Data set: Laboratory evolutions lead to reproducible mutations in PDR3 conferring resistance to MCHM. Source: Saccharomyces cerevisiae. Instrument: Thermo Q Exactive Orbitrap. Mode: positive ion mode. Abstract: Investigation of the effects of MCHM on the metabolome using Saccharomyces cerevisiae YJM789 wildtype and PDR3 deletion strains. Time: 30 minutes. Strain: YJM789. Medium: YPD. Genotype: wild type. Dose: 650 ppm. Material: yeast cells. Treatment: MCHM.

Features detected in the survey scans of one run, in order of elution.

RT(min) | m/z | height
0.83 | 311.220 | 9.5e4
0.83 | 392.228 | 8.9e4
0.83 | 462.306 | 8.7e4
0.83 | 348.238 | 7.9e4
0.83 | 581.257 | 7.7e4
0.83 | 169.086 | 7.0e4
0.83 | 216.160 | 6.3e4
0.84 | 229.155 | 1.2e6
0.84 | 369.298 | 6.2e5
0.84 | 133.076 | 6.1e5
0.84 | 202.144 | 5.8e5
0.84 | 155.129 | 5.7e5
0.84 | 124.087 | 4.4e5
0.84 | 107.967 | 4.1e5
0.84 | 215.126 | 3.9e5
0.84 | 173.079 | 3.2e5
0.84 | 207.113 | 2.0e5
0.84 | 199.144 | 1.6e5
0.84 | 195.161 | 1.4e5
0.84 | 208.155 | 1.2e5
0.84 | 152.107 | 1.2e5
0.84 | 182.118 | 1.1e5
0.84 | 380.228 | 1.1e5
0.84 | 114.103 | 1.1e5
0.84 | 367.173 | 9.4e4
0.84 | 188.958 | 8.5e4
0.84 | 494.295 | 7.7e4
0.84 | 378.249 | 7.7e4
0.84 | 466.301 | 7.2e4
0.85 | 241.155 | 9.1e5
0.85 | 144.102 | 8.0e5
0.85 | 383.193 | 2.0e5
0.85 | 171.113 | 1.4e5
0.85 | 231.084 | 1.2e5
0.85 | 405.174 | 1.2e5
0.85 | 418.244 | 1.1e5
0.85 | 262.135 | 9.2e4
0.85 | 471.221 | 9.1e4
0.85 | 397.220 | 8.9e4
0.85 | 283.167 | 8.9e4
0.85 | 224.129 | 8.6e4
0.85 | 434.275 | 8.5e4
0.85 | 306.191 | 7.8e4
0.87 | 106.069 | 1.1e6
0.87 | 89.043 | 3.7e5
0.87 | 122.925 | 2.4e5
0.87 | 213.103 | 2.3e5
0.87 | 215.139 | 1.5e5
0.87 | 227.139 | 1.3e5
0.87 | 139.098 | 1.1e5
0.87 | 114.128 | 9.9e4
0.87 | 351.178 | 8.3e4
0.87 | 105.039 | 7.9e4
0.87 | 365.157 | 6.9e4
0.88 | 144.081 | 8.3e5
0.88 | 85.077 | 5.4e5
0.88 | 161.108 | 5.2e5
0.88 | 164.093 | 4.2e5
0.88 | 346.223 | 3.6e5
0.88 | 231.113 | 2.6e5
0.88 | 191.082 | 1.1e5
0.88 | 320.207 | 9.4e4
0.88 | 464.286 | 9.2e4
0.88 | 88.088 | 9.2e4
0.88 | 316.151 | 8.2e4
0.88 | 324.202 | 7.5e4
0.89 | 357.177 | 7.0e5
0.89 | 174.124 | 5.2e5
0.89 | 246.207 | 4.6e5
0.89 | 302.306 | 4.2e5
0.89 | 379.159 | 3.7e5
0.89 | 100.088 | 3.6e5
0.89 | 137.071 | 3.3e5
0.89 | 156.113 | 2.5e5
0.89 | 125.071 | 1.4e5
0.89 | 381.189 | 9.7e4
0.89 | 336.202 | 9.3e4
0.89 | 362.218 | 9.2e4
0.91 | 258.109 | 2.4e5
0.91 | 61.042 | 1.4e5
0.91 | 228.098 | 1.3e5
0.91 | 548.379 | 1.1e5
0.91 | 185.129 | 1.1e5
0.91 | 119.061 | 9.8e4
0.91 | 134.081 | 8.6e4
0.92 | 158.154 | 1.2e6
0.92 | 191.049 | 7.9e5
0.92 | 80.949 | 4.0e5
0.92 | 184.097 | 3.0e5
0.92 | 201.233 | 2.0e5
0.92 | 284.125 | 1.5e5
0.92 | 340.224 | 1.4e5
0.92 | 112.520 | 1.1e5
0.92 | 197.005 | 1.1e5
0.92 | 155.107 | 9.4e4
0.93 | 81.034 | 1.2e6
0.93 | 194.068 | 6.3e5
0.93 | 252.013 | 4.6e5
0.93 | 98.061 | 3.2e5
0.93 | 258.170 | 2.7e5
